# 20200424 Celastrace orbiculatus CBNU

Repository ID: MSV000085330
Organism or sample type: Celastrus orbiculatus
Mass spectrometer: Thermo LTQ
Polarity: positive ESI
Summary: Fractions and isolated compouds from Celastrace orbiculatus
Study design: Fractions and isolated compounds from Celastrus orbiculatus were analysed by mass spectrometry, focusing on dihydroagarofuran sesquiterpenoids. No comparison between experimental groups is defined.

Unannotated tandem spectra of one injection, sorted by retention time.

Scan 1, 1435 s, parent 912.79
(449.38,12) (461.49,9) (497.59,3) (595.56,5) (621.67,8) (631.64,7) (639.48,12) (657.54,57) (675.48,43) (742.66,100) (765.49,3) (783.52,9) (791.84,3) (809.61,20) (827.19,3) (827.80,31) (845.81,8) (894.63,3)

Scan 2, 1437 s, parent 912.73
(407.40,4) (447.23,3) (449.46,22) (461.41,5) (515.51,4) (613.41,3) (621.55,8) (631.47,3) (639.56,16) (657.51,86) (675.47,45) (742.64,100) (765.53,9) (783.53,13) (809.76,33) (827.68,35) (845.60,11) (894.68,14)

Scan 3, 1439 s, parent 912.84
(431.39,2) (449.42,17) (461.37,8) (515.55,3) (621.54,6) (631.57,4) (639.50,12) (657.61,57) (675.44,39) (742.58,100) (747.58,4) (765.59,3) (783.67,7) (791.49,4) (809.66,20) (827.61,28) (845.70,7) (894.71,13)

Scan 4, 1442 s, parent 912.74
(405.34,2) (449.39,19) (461.42,8) (531.33,3) (613.47,3) (621.46,5) (631.52,4) (639.51,15) (657.58,73) (675.57,37) (742.54,100) (765.61,5) (783.65,7) (791.60,5) (809.72,20) (827.69,34) (845.54,9) (894.69,14)

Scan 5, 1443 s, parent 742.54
(331.39,3) (375.36,2) (429.60,2) (443.26,2) (449.30,29) (461.46,22) (621.64,5) (639.61,21) (657.57,100) (674.94,4) (675.56,59) (693.50,9)

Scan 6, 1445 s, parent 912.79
(449.40,22) (461.45,9) (613.56,5) (621.54,5) (631.60,5) (639.58,18) (657.61,71) (675.52,46) (742.60,100) (747.64,3) (765.58,6) (783.58,9) (791.70,5) (809.65,27) (827.64,37) (845.68,11) (894.77,10)

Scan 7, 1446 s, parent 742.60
(429.40,3) (431.22,2) (447.54,2) (449.43,26) (461.43,13) (531.36,3) (621.69,3) (639.61,19) (657.57,100) (675.61,64) (693.56,2)

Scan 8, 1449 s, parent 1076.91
(461.44,2) (639.55,4) (657.58,11) (955.67,3) (973.73,15) (991.69,100) (1009.09,2) (1009.71,18) (1058.67,80)

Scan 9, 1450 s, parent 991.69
(331.52,4) (497.37,8) (559.64,5) (577.56,9) (595.63,10) (603.61,20) (621.61,51) (623.67,4) (639.51,100) (640.41,4) (641.90,4) (657.52,22) (721.53,8) (765.68,4) (937.78,11) (955.74,30) (973.19,7) (973.82,95)

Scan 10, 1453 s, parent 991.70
(369.39,3) (371.17,2) (387.30,3) (405.45,2) (479.48,2) (495.46,3) (497.39,8) (577.61,4) (585.60,5) (595.64,5) (603.64,17) (621.48,52) (639.60,92) (653.53,5) (657.59,15) (937.71,6) (955.82,28) (973.76,100)

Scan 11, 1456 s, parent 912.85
(447.47,3) (449.33,17) (461.49,8) (515.21,3) (613.56,4) (621.48,7) (631.53,5) (639.54,12) (657.51,75) (675.48,43) (742.58,100) (765.58,3) (783.55,8) (791.72,3) (809.65,26) (827.71,32) (845.68,7) (894.68,12)

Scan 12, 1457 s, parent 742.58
(349.18,2) (431.38,3) (447.22,4) (449.39,26) (461.45,8) (621.73,3) (639.58,19) (657.59,100) (675.43,49)
